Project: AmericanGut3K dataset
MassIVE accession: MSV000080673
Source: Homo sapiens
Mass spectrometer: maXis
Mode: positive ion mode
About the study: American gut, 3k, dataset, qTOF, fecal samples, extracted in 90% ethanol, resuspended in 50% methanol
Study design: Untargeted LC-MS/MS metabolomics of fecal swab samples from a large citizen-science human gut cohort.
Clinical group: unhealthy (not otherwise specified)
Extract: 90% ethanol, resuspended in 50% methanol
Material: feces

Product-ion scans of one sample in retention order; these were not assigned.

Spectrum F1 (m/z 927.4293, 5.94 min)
115.065 / 15
116.055 / 10
145.103 / 13
147.117 / 8
183.079 / 12
187.152 / 9
189.110 / 15
237.077 / 10
251.133 / 10
251.183 / 15
260.178 / 9
300.296 / 9
306.229 / 9
384.258 / 9
385.183 / 20
505.279 / 9
525.289 / 9
565.321 / 20
567.309 / 9
628.318 / 9
655.399 / 9
685.884 / 11
707.446 / 12
726.295 / 9
745.400 / 9
782.975 / 10
826.552 / 12
827.943 / 10
865.426 / 17
866.429 / 17
867.420 / 10
923.432 / 15
924.532 / 10
925.031 / 9
925.442 / 70
927.419 / 100

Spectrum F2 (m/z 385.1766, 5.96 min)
79.060 / 6
88.083 / 3
125.099 / 9
133.051 / 5
147.100 / 4
151.019 / 4
205.178 / 4
230.134 / 10
249.261 / 6
325.245 / 5
329.199 / 4
342.217 / 5
361.230 / 6
366.291 / 5
368.022 / 4
385.178 / 100

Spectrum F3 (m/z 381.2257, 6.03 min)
83.011 / 5
136.088 / 6
194.109 / 9
217.194 / 3
221.119 / 4
248.931 / 4
292.128 / 6
319.155 / 4
320.228 / 3
321.203 / 25
322.205 / 7
333.140 / 3
341.213 / 5
342.218 / 4
344.213 / 4
359.127 / 4
359.223 / 3
379.202 / 4
379.238 / 4
379.321 / 4
381.227 / 100

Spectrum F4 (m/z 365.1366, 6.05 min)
119.049 / 8
128.071 / 8
132.956 / 11
137.105 / 5
227.128 / 5
241.057 / 5
245.193 / 6
247.171 / 8
261.079 / 5
273.215 / 6
329.249 / 6
343.159 / 7
363.146 / 6
363.197 / 5
363.321 / 9
365.140 / 100

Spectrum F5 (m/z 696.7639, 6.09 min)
85.099 / 10
87.041 / 17
89.060 / 39
124.084 / 9
131.072 / 10
133.085 / 100
147.078 / 12
165.089 / 11
177.112 / 61
188.104 / 16
199.134 / 9
209.116 / 9
221.142 / 26
247.209 / 31
254.144 / 10
255.215 / 9
291.233 / 21
317.868 / 10
377.246 / 11
407.205 / 30
451.222 / 11
457.257 / 9
517.277 / 9
577.293 / 17
578.306 / 9
635.329 / 13
637.318 / 28
689.100 / 12
689.430 / 16
689.765 / 14
690.747 / 13
691.090 / 21
693.448 / 9
694.777 / 47
695.108 / 65
696.765 / 88

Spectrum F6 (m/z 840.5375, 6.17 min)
89.059 / 2
133.087 / 2
177.112 / 1
227.201 / 5
228.204 / 3
639.359 / 2
836.529 / 2
836.583 / 4
837.503 / 18
837.586 / 2
838.006 / 11
838.509 / 6
839.010 / 3
840.538 / 100

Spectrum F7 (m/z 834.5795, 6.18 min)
87.044 / 2
89.059 / 8
133.085 / 10
177.113 / 4
221.138 / 3
227.202 / 95
228.204 / 17
229.206 / 2
271.229 / 2
291.231 / 2
817.551 / 7
818.565 / 2
832.550 / 6
833.050 / 7
834.580 / 100

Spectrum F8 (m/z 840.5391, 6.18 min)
89.061 / 1
133.088 / 2
227.203 / 5
228.204 / 4
639.356 / 2
836.596 / 3
837.504 / 9
837.571 / 2
838.003 / 8
838.516 / 6
839.003 / 3
840.538 / 100

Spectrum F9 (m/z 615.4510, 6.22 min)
89.060 / 5
133.086 / 7
177.112 / 3
227.201 / 100
228.204 / 15
597.421 / 18
598.424 / 6
615.451 / 21

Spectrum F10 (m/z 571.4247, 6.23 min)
89.059 / 3
133.086 / 5
177.112 / 2
227.201 / 100
228.205 / 16
553.395 / 16
554.399 / 6
571.424 / 10

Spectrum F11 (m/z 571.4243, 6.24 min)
89.059 / 4
133.086 / 5
177.112 / 2
227.201 / 100
228.204 / 16
553.396 / 19
554.398 / 5
571.425 / 11

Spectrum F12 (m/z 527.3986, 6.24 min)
89.059 / 3
133.086 / 4
227.201 / 100
228.204 / 15
509.368 / 17
510.371 / 5
527.398 / 5

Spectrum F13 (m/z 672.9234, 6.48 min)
87.044 / 53
89.060 / 95
117.072 / 30
121.066 / 38
133.086 / 100
139.079 / 53
175.102 / 43
177.110 / 55
183.096 / 29
213.145 / 33
221.139 / 39
222.139 / 30
257.257 / 29
259.060 / 30
261.003 / 29
261.231 / 48
275.256 / 28
291.226 / 54
304.212 / 41
317.249 / 32
326.275 / 41
333.219 / 42
334.159 / 35
369.232 / 39
391.231 / 54
451.230 / 37
487.315 / 33
570.324 / 32
664.456 / 38
669.401 / 53
669.907 / 36
670.371 / 48
670.432 / 57
670.471 / 68
670.937 / 79

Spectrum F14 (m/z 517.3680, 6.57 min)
84.082 / 3
89.062 / 4
117.054 / 3
133.079 / 4
146.095 / 3
147.122 / 3
173.084 / 3
177.110 / 4
200.133 / 2
251.203 / 4
257.140 / 3
270.140 / 3
291.217 / 3
293.160 / 2
294.318 / 3
337.244 / 2
347.224 / 2
355.226 / 6
361.144 / 2
370.664 / 4
373.234 / 3
388.253 / 3
407.193 / 2
433.250 / 3
437.205 / 2
469.284 / 2
471.358 / 3
475.305 / 2
498.391 / 3
499.365 / 6
515.310 / 9
517.371 / 100

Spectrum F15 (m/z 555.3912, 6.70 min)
89.060 / 8
107.086 / 3
133.085 / 7
177.109 / 3
227.202 / 100
228.206 / 17
243.158 / 3
255.233 / 14
256.236 / 7
257.223 / 3
283.278 / 2
289.160 / 3
319.265 / 2
509.368 / 4
553.004 / 3
553.322 / 8

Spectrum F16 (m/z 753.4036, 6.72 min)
99.083 / 6
117.091 / 5
133.085 / 10
149.134 / 5
157.118 / 6
161.133 / 5
173.130 / 7
189.165 / 5
197.130 / 8
208.941 / 5
227.198 / 11
247.207 / 9
283.177 / 5
291.232 / 10
325.277 / 8
335.879 / 6
404.168 / 5
453.303 / 9
454.315 / 8
491.249 / 6
512.344 / 5
513.324 / 9
573.345 / 17
633.380 / 9
634.370 / 8
669.342 / 5
691.406 / 11
693.385 / 31
694.348 / 5
694.390 / 7
696.433 / 7
750.418 / 9
750.496 / 31
751.424 / 44
751.503 / 29
753.407 / 100

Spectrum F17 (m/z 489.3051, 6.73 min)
89.059 / 10
95.089 / 4
111.069 / 2
111.108 / 2
133.086 / 16
137.127 / 2
144.075 / 3
177.164 / 3
199.133 / 2
211.204 / 3
227.040 / 4
227.199 / 22
232.129 / 2
233.227 / 3
234.242 / 2
255.233 / 73
256.235 / 20
276.157 / 2
283.168 / 2
293.281 / 3
314.286 / 3
326.277 / 3
353.267 / 6
385.269 / 3
386.220 / 3
415.278 / 3
433.313 / 3
478.813 / 3
486.280 / 13
486.813 / 4
487.281 / 5
487.363 / 33
489.308 / 100

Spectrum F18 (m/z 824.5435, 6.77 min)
255.231 / 2
256.237 / 2
595.329 / 3
820.593 / 2
821.594 / 2
824.543 / 100

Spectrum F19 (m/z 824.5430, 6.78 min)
255.232 / 3
256.237 / 2
257.239 / 1
595.335 / 2
820.589 / 2
824.542 / 100

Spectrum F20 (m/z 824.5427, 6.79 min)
255.233 / 3
595.333 / 2
820.591 / 2
821.587 / 2
824.543 / 100

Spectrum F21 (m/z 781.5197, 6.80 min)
779.514 / 100
781.519 / 10

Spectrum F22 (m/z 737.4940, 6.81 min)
735.487 / 100
737.493 / 11

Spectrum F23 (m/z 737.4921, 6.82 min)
735.487 / 100
737.494 / 11

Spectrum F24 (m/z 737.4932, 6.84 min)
735.487 / 100
737.495 / 10

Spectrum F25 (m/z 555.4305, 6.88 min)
89.060 / 4
133.085 / 2
255.233 / 100
256.237 / 18
257.239 / 2
537.402 / 16
538.407 / 5
555.432 / 7

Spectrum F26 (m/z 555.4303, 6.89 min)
89.058 / 3
133.086 / 4
177.112 / 3
255.233 / 100
256.236 / 18
537.400 / 24
538.404 / 8
555.431 / 9

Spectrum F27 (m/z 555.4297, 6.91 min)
89.059 / 2
133.086 / 4
255.233 / 100
256.235 / 17
537.401 / 19
538.401 / 5
555.433 / 8

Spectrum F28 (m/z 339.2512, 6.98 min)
86.095 / 7
89.060 / 5
97.104 / 10
142.946 / 9
151.156 / 10
155.112 / 5
201.166 / 9
296.329 / 6
312.902 / 4
322.343 / 9
337.204 / 6
337.254 / 17
339.248 / 100

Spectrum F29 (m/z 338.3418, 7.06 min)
86.057 / 6
86.098 / 6
97.067 / 7
97.101 / 7
100.074 / 5
119.053 / 6
139.110 / 12
142.119 / 7
156.137 / 15
170.158 / 9
184.175 / 6
193.160 / 5
229.134 / 6
249.886 / 7
254.258 / 6
293.157 / 5
303.317 / 5
321.285 / 6
321.312 / 8
322.326 / 10
338.346 / 100

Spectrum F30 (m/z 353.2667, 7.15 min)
86.096 / 5
88.952 / 5
90.053 / 7
113.026 / 5
113.083 / 5
115.033 / 7
132.105 / 7
194.019 / 4
195.124 / 7
203.891 / 9
230.141 / 4
265.248 / 6
295.279 / 5
313.264 / 4
313.299 / 13
331.306 / 37
331.871 / 4
332.306 / 5
334.690 / 6
337.690 / 6
338.325 / 6
349.308 / 5
349.968 / 5
351.219 / 10
353.268 / 100

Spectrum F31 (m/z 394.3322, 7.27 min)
81.076 / 8
86.095 / 81
87.100 / 4
99.079 / 5
114.126 / 6
132.103 / 100
133.106 / 13
165.093 / 5
215.143 / 5
273.158 / 10
321.826 / 9
329.767 / 4
333.147 / 5
348.324 / 20
350.343 / 6
376.319 / 7
377.321 / 4
378.373 / 4
394.336 / 72

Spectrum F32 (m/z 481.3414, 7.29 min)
81.069 / 7
85.099 / 6
87.045 / 4
89.060 / 16
90.063 / 10
123.119 / 7
133.088 / 14
146.091 / 7
149.125 / 5
155.092 / 9
155.171 / 5
165.130 / 7
177.111 / 10
199.164 / 6
221.139 / 5
239.241 / 10
240.986 / 8
283.172 / 6
283.263 / 100
284.273 / 10
305.156 / 5
361.303 / 6
416.259 / 4
419.284 / 4
432.360 / 6
435.194 / 5
441.266 / 6
479.219 / 6
479.333 / 39
479.388 / 4

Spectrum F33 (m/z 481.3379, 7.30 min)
80.053 / 4
85.099 / 3
87.040 / 6
89.058 / 16
109.101 / 5
117.098 / 5
120.073 / 3
124.083 / 3
133.085 / 38
149.135 / 2
155.092 / 3
177.111 / 18
178.115 / 6
188.104 / 2
194.119 / 3
206.115 / 4
239.230 / 3
258.154 / 4
265.166 / 5
283.266 / 100
284.174 / 3
284.267 / 26
284.793 / 2
285.276 / 9
311.320 / 2
327.297 / 4
360.238 / 6
401.237 / 3
419.246 / 3
420.316 / 2
448.311 / 2
462.317 / 2
479.119 / 3
479.256 / 3
479.341 / 5
479.449 / 2

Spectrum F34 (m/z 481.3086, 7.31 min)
87.042 / 4
89.060 / 9
95.088 / 2
109.102 / 2
124.080 / 3
133.086 / 12
175.098 / 2
177.112 / 7
186.118 / 3
210.117 / 3
221.136 / 4
232.135 / 2
283.263 / 82
284.267 / 17
286.271 / 2
363.228 / 2
470.324 / 3
481.307 / 100

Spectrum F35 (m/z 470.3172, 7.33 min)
81.069 / 4
83.086 / 3
87.037 / 4
89.059 / 9
95.087 / 3
125.093 / 4
133.081 / 3
149.134 / 4
175.110 / 5
177.118 / 6
210.200 / 3
219.965 / 4
239.244 / 8
240.235 / 6
243.155 / 3
258.212 / 4
283.159 / 3
283.264 / 100
284.270 / 15
285.279 / 3
340.213 / 4
351.218 / 3
377.201 / 3
423.334 / 3
467.289 / 3
467.791 / 4
470.320 / 7

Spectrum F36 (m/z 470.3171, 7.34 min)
79.054 / 3
85.103 / 5
87.043 / 2
87.080 / 2
89.060 / 5
90.056 / 3
133.082 / 5
137.130 / 3
149.129 / 2
166.087 / 4
177.114 / 3
188.100 / 3
232.118 / 4
239.240 / 4
267.137 / 2
283.204 / 2
283.262 / 100
284.267 / 15
291.201 / 3
322.310 / 3
351.703 / 2
399.269 / 3
421.241 / 2
421.830 / 2
441.273 / 2
467.354 / 3
468.488 / 2
470.311 / 12

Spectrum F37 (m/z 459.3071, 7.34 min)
89.060 / 41
93.970 / 2
102.065 / 3
113.129 / 3
121.101 / 4
123.082 / 3
133.084 / 18
134.091 / 5
149.109 / 3
177.111 / 19
179.147 / 3
221.125 / 4
229.912 / 3
239.244 / 7
243.150 / 4
256.260 / 2
257.129 / 2
283.262 / 100
284.265 / 12
371.230 / 4
415.246 / 2
416.326 / 2
431.423 / 3
441.284 / 4
456.348 / 3
456.785 / 4
457.350 / 4

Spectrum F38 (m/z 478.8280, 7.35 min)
88.045 / 12
99.122 / 10
133.084 / 11
155.100 / 15
175.154 / 13
177.110 / 10
183.179 / 11
195.134 / 7
199.101 / 11
199.166 / 8
207.118 / 10
221.143 / 7
239.243 / 12
240.886 / 7
243.151 / 12
255.231 / 16
283.263 / 100
284.263 / 23
298.676 / 13
311.295 / 15
342.717 / 11
354.011 / 6
365.173 / 8
420.237 / 9
423.287 / 12
425.342 / 7
429.205 / 9
459.273 / 7
470.303 / 12
474.278 / 9

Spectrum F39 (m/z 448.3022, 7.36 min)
80.033 / 7
83.087 / 8
98.984 / 5
109.102 / 8
123.116 / 4
133.086 / 12
144.085 / 12
165.161 / 7
175.096 / 10
182.086 / 4
183.179 / 4
221.143 / 6
231.218 / 5
239.237 / 9
240.248 / 6
255.232 / 11
265.158 / 4
265.794 / 6
271.229 / 7
283.262 / 100
284.266 / 23
296.330 / 8
329.688 / 7
332.255 / 7
342.193 / 6
354.279 / 7
419.227 / 7
433.342 / 7
446.234 / 5
448.300 / 13

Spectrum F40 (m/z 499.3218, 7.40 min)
81.069 / 7
95.087 / 3
101.058 / 3
124.080 / 3
131.066 / 3
133.085 / 3
135.019 / 3
175.147 / 3
177.124 / 2
177.165 / 2
179.178 / 3
183.174 / 4
191.172 / 3
201.122 / 4
233.100 / 2
245.235 / 5
254.145 / 2
261.264 / 5
262.265 / 2
309.278 / 2
310.281 / 2
321.148 / 2
321.283 / 4
339.133 / 2
381.299 / 3
426.285 / 2
439.752 / 3
460.768 / 2
490.318 / 4
493.326 / 4
495.560 / 3
497.351 / 16
499.326 / 100
